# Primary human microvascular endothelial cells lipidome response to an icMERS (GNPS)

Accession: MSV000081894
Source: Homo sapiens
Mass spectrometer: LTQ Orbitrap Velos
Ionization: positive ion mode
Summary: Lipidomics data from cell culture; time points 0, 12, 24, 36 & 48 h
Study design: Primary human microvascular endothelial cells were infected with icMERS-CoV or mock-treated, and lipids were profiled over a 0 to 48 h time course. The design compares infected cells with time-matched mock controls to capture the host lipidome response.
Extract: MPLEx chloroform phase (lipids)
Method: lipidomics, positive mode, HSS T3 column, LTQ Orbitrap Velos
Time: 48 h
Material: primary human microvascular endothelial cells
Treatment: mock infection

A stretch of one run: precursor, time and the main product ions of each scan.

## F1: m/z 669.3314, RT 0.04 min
124.9396=0.03
153.1933=0.02
209.0440=0.02
277.2111=0.12
294.1974=0.02
295.2626=0.79
339.9685=0.20
484.3918=0.03
539.1926=0.02
649.7061=0.03
650.6759=0.05
651.4969=0.27
652.3150=1.00

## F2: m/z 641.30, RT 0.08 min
137.0851=0.03
153.0391=0.03
249.1970=0.05
267.2386=0.43
340.0236=0.26
367.3541=0.02
383.3765=0.02
393.1310=0.03
411.3053=0.02
456.5359=0.02
467.1880=0.02
494.8640=0.02
536.4121=0.02
545.0513=0.02
582.4188=0.03
583.4526=0.02
620.4810=0.02
622.7305=0.11
624.2521=1.00
625.4085=0.04

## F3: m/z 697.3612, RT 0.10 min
209.1705=0.04
267.0390=0.03
268.8141=0.03
305.1613=0.15
305.9984=0.03
323.3108=1.00
324.3008=0.04
340.0318=0.31
384.3006=0.03
493.2821=0.03
512.4935=0.07
541.7734=0.04
556.3378=0.03
600.0720=0.03
610.4929=0.03
618.3104=0.03
636.8351=0.04
650.6717=0.03
660.7821=0.03
678.8543=0.11
679.7379=0.30
680.4199=0.81

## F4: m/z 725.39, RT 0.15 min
167.1257=0.07
265.2215=0.10
305.1240=0.09
340.0047=0.43
351.2925=0.99
365.3390=0.11
368.7883=0.11
379.1745=0.07
423.2604=0.08
465.1356=0.10
481.2118=0.08
494.4023=0.07
500.1838=0.07
539.6551=0.08
540.4938=0.13
541.5062=0.10
638.7870=0.11
640.7545=0.08
678.6774=0.09
687.3181=0.07
690.4637=0.09
708.3071=1.00

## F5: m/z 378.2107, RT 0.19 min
85.0836=0.43
95.0858=0.28
97.0270=0.49
98.9809=0.46
100.9033=0.26
109.1345=0.39
111.0740=0.25
113.0065=0.84
115.0313=0.47
123.0081=0.80
139.0984=0.27
141.0533=0.29
148.8367=0.25
171.0846=0.41
180.8612=0.35
183.0844=0.44
247.9760=0.48
265.1837=0.27
315.1956=0.84
333.0933=0.63
360.2336=0.99
361.1650=1.00

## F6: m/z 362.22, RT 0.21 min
97.0565=0.22
99.0343=0.19
110.9145=0.28
112.9934=0.42
141.0691=0.20
156.9663=0.19
163.0582=0.17
176.1030=0.16
219.0693=0.17
231.9453=0.35
257.1785=0.16
260.2977=0.20
266.2789=0.17
269.0841=0.16
271.1529=0.18
285.1620=0.23
295.1227=0.19
299.1430=0.44
302.2859=0.18
317.1712=0.47
344.0902=0.52
345.1175=1.00

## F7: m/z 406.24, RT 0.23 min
97.0253=0.33
111.1221=0.19
113.0691=0.24
123.0376=0.17
137.0906=0.17
151.1713=0.18
165.0956=0.18
187.1223=0.40
202.9233=0.19
226.9758=0.18
253.2938=0.19
276.1796=1.00
277.2196=0.18
285.1446=0.19
325.3102=0.18
327.1339=0.16
343.1018=0.91
361.2576=0.55
371.3808=0.17
378.1979=0.33
388.1115=0.74
389.1729=0.85

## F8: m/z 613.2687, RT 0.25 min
236.9509=0.07
239.1691=0.45
264.2327=0.10
265.2659=0.11
339.7249=0.17
355.2142=0.06
356.1983=0.06
357.2943=0.10
358.1096=0.13
400.9336=0.07
403.3884=0.06
485.2276=0.09
515.1539=0.08
527.2097=0.07
531.5629=0.06
537.4301=0.08
549.9609=0.10
568.8472=0.06
570.1732=0.08
595.1053=0.23
596.2316=1.00
603.8243=0.07

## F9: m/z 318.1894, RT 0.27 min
95.0436=0.09
97.0846=0.16
99.0228=0.13
99.8922=0.06
101.0577=0.09
113.0688=0.25
122.9442=0.16
127.0888=0.12
140.9812=0.08
157.1089=0.26
166.9318=0.07
187.0601=0.07
215.1202=0.10
226.9955=0.12
243.2550=0.08
255.0315=0.14
258.9334=0.07
260.7650=0.06
273.2485=0.39
282.8893=0.17
300.3221=0.20
301.1512=1.00

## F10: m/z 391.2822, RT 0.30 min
71.0514=0.15
113.1316=0.34
149.0315=1.00
150.0783=0.05
166.9600=0.28
169.1498=0.05
170.1888=0.03
191.2178=0.05
195.0248=0.05
208.9304=0.03
246.0904=0.04
259.3202=0.03
261.1350=0.26
277.8978=0.10
279.1317=0.95
307.3381=0.05
328.1165=0.05
329.0994=0.03
331.9644=0.03
355.3502=0.04
373.2909=0.16
374.3346=0.11

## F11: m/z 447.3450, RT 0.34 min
85.0770=0.29
119.1481=0.03
137.1020=0.03
140.0382=0.03
141.1115=0.67
148.9564=0.08
169.0401=0.03
287.0880=0.03
289.1166=1.00
303.2135=0.03
307.2150=0.29
342.3265=0.03
366.2419=0.06
375.2448=0.04
384.1572=0.13
385.1284=0.04
401.1386=0.04
402.1933=0.12
411.1954=0.03
429.3649=0.16
430.4969=0.12
431.2386=0.11

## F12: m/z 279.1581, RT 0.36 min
109.0973=0.02
144.0403=0.03
149.0574=0.19
164.1111=0.03
205.0360=1.00
207.0421=0.02
215.0459=0.02
219.0533=0.02
223.1909=0.03
233.2750=0.03
235.0464=0.02
237.1718=0.03
243.2263=0.03
251.2780=0.02
261.2025=0.27

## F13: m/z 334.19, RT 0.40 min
97.0791=0.24
101.0457=0.16
109.1415=0.13
111.1428=0.14
113.1432=0.44
122.9913=0.47
149.1886=0.14
153.0785=0.15
155.1523=0.13
160.1594=0.15
171.1898=0.20
219.9248=0.15
221.2048=0.17
241.2203=0.23
246.2599=0.20
253.0293=0.21
260.2325=0.14
261.7326=0.12
271.0749=0.82
289.0894=0.53
316.2994=1.00
317.1675=0.50

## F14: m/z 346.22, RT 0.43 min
99.1245=0.08
136.9599=0.21
183.0176=0.13
193.1660=0.10
216.0852=0.14
219.1468=0.13
227.0800=0.09
237.1085=0.13
241.2867=0.09
243.1077=0.08
257.9611=0.07
260.2599=0.15
271.2851=0.08
282.0948=0.10
283.2390=0.64
290.0105=0.07
301.0255=0.85
301.8964=0.18
303.9520=0.14
318.7836=0.09
328.1602=0.46
329.1761=1.00

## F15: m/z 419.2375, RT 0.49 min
97.0470=0.17
111.1485=0.12
123.1231=0.11
127.1066=0.13
153.0822=0.15
169.0793=0.19
171.1428=0.20
227.1410=0.12
290.2492=0.27
317.1300=0.12
327.1801=0.11
339.2436=0.18
341.2351=0.11
346.2569=0.13
357.1187=0.58
360.7711=0.11
375.1153=1.00
376.2742=0.26
377.0729=0.10
385.2614=0.29
402.2045=0.45
403.2047=0.62

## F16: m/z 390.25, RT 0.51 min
97.1065=0.19
99.0493=0.15
107.0004=0.17
113.1433=0.13
123.1251=0.13
157.0591=0.13
167.0148=0.16
209.0480=0.12
225.0120=0.11
260.2002=0.31
299.6819=0.12
306.1887=0.53
307.0491=0.12
309.2369=0.16
316.2797=0.13
327.1049=1.00
330.2422=0.16
344.2709=0.16
345.1693=0.82
354.9883=0.26
372.2919=0.62
373.1828=0.70

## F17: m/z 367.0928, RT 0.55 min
165.1921=0.03
193.1762=0.02
222.7896=0.02
305.3687=0.02
307.1746=0.03
309.0395=1.00
323.1026=0.02
340.0551=0.44
349.2974=0.15

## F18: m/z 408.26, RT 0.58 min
99.1015=0.30
101.0348=0.16
113.0654=0.21
115.0915=0.18
121.0993=0.16
123.1007=0.26
157.1324=0.24
169.0827=0.24
179.1460=0.13
215.1406=0.12
262.2807=0.11
269.2944=0.18
278.1927=0.21
295.2117=0.22
345.1559=0.37
348.2034=0.13
361.2334=0.11
362.8091=0.11
363.4485=0.27
386.1315=0.17
390.2339=1.00
391.0771=0.62

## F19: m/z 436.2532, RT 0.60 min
97.0484=0.15
109.1260=0.07
113.0262=0.10
123.0818=0.12
125.0455=0.07
157.0845=0.11
245.0213=0.08
246.1396=0.08
306.2465=0.13
339.0089=0.09
351.7906=0.06
355.1793=0.15
373.2204=0.24
375.3073=0.12
385.4075=0.06
390.4118=0.17
391.3125=1.00
393.3874=0.10
400.3765=0.13
401.2007=0.15
418.1686=0.36
419.2279=0.24

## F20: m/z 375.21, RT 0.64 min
125.1473=0.27
175.2182=0.31
246.1248=0.18
257.2760=0.14
269.1417=0.20
270.3353=0.16
277.0510=0.20
293.2029=0.62
296.3005=0.14
297.1720=0.16
298.1855=0.25
302.3271=0.59
312.1490=0.27
315.0343=0.46
316.9682=0.21
319.2437=0.15
330.2536=0.85
333.3584=0.17
340.2366=0.37
341.0527=0.17
357.1685=1.00
358.2791=0.88

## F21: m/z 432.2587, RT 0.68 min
98.9782=0.20
127.1695=0.35
141.0741=0.27
261.1655=0.10
275.0328=0.17
281.2455=0.10
294.2907=0.12
301.1375=0.11
303.1642=0.17
318.8596=0.11
321.0114=0.26
323.0115=0.25
328.2504=0.11
331.2447=0.17
335.9193=0.12
345.1602=0.22
370.1738=0.27
387.8375=0.25
392.9448=0.11
397.7563=0.10
415.2168=0.91
416.1558=1.00

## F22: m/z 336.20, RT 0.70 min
99.0534=0.14
101.1070=0.12
115.0610=0.21
123.0212=0.28
129.0988=0.15
197.1227=0.16
198.8969=0.13
204.1938=0.22
209.0877=0.13
217.1223=0.15
236.2992=0.10
248.2138=0.20
255.2322=0.14
273.1989=0.17
277.1989=0.22
282.9707=0.10
291.1566=0.31
300.1591=0.26
301.1790=0.16
317.0958=0.16
318.2134=1.00
319.2655=0.87

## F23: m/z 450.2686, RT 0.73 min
99.0000=0.43
101.1112=0.14
115.1147=0.13
123.1494=0.29
141.1229=0.14
155.1166=0.13
171.1656=0.20
232.2130=0.13
260.2794=0.14
267.0954=0.12
275.0925=0.22
291.3255=0.11
293.0868=0.13
320.3025=0.49
353.2075=0.18
371.3609=0.13
387.2708=0.34
390.1799=0.20
405.3276=0.56
415.3003=0.27
432.3159=1.00
433.2464=0.79

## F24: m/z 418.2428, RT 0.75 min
115.1440=0.12
153.0503=0.12
157.0029=0.16
227.1953=0.12
245.1197=0.25
255.1895=0.11
274.0779=0.24
281.2665=0.12
290.1220=0.13
294.1669=0.11
299.1652=0.12
325.1266=0.13
337.2545=0.19
339.2433=0.13
355.2168=0.50
362.2838=0.14
372.6689=0.22
373.3489=0.81
376.9164=0.11
383.2080=0.65
400.3286=0.53
401.2726=1.00

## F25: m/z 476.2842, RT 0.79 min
111.1293=0.10
136.9244=0.11
159.1402=0.10
273.2794=0.12
346.2054=0.14
347.1595=0.23
361.4321=0.12
365.2818=0.14
373.4419=0.10
378.2163=0.15
400.3326=0.13
414.2994=0.12
417.2383=0.24
419.4536=0.17
421.4276=0.12
431.2383=0.12
432.1570=0.19
433.1517=0.30
458.2708=0.16
459.3863=1.00
460.3084=0.76
461.1671=0.11

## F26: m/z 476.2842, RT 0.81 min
113.0125=0.10
169.0446=0.09
203.2477=0.09
212.9942=0.07
243.0604=0.08
255.0733=0.07
271.1254=0.10
290.2250=0.07
317.1763=0.08
346.1743=0.30
371.2644=0.10
395.2595=0.15
399.1602=0.10
413.2543=0.33
416.0671=0.08
420.2794=0.08
424.9867=0.07
430.7551=0.17
431.3851=0.18
441.1828=0.20
458.1310=0.24
459.2275=1.00

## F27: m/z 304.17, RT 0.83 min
80.9315=0.05
99.1260=0.06
103.0846=0.05
113.0894=0.12
153.2026=0.13
169.0789=0.05
177.0552=0.04
185.2383=0.05
187.1708=0.05
204.1086=0.07
213.0011=0.04
223.2415=0.17
227.2373=0.06
229.2656=0.06
241.2452=0.28
243.8087=0.07
246.9510=0.13
264.7438=0.04
267.9151=0.09
269.0201=0.18
286.2169=0.21
287.2001=1.00

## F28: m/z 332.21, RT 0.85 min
82.9398=0.06
99.1299=0.12
101.1174=0.12
154.0797=0.06
155.2012=0.07
169.1581=0.19
185.0716=0.23
186.9273=0.08
202.1544=0.15
211.2614=0.06
229.1970=0.07
251.1514=0.13
255.1974=0.18
269.1808=0.59
272.9768=0.06
274.2315=0.05
287.2444=0.64
297.1611=0.52
305.2606=0.05
314.2807=0.52
315.1096=1.00
317.2380=0.07

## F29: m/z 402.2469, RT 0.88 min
136.9936=0.13
199.1091=0.09
211.1870=0.11
271.1584=0.12
283.1533=0.11
299.1275=0.09
304.9879=0.11
315.0107=0.10
321.0851=0.10
329.1137=0.10
339.3395=0.14
342.1248=0.09
345.1066=0.11
348.0932=0.17
357.3733=0.13
358.3250=0.24
359.2093=0.15
361.3201=0.17
367.2159=0.11
385.0216=1.00
386.2622=0.26
387.1602=0.09

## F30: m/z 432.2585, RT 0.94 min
97.0511=0.10
99.1117=0.10
112.9910=0.11
123.1567=0.10
157.0649=0.08
211.1148=0.09
269.0655=0.07
285.2842=0.07
302.1719=0.08
321.1213=0.09
329.2369=0.17
343.9527=0.08
351.3336=0.13
355.2700=0.12
369.2031=0.27
381.3214=0.10
387.2889=0.26
389.1751=0.07
390.4175=0.08
397.2707=0.24
414.3846=0.23
415.2888=1.00
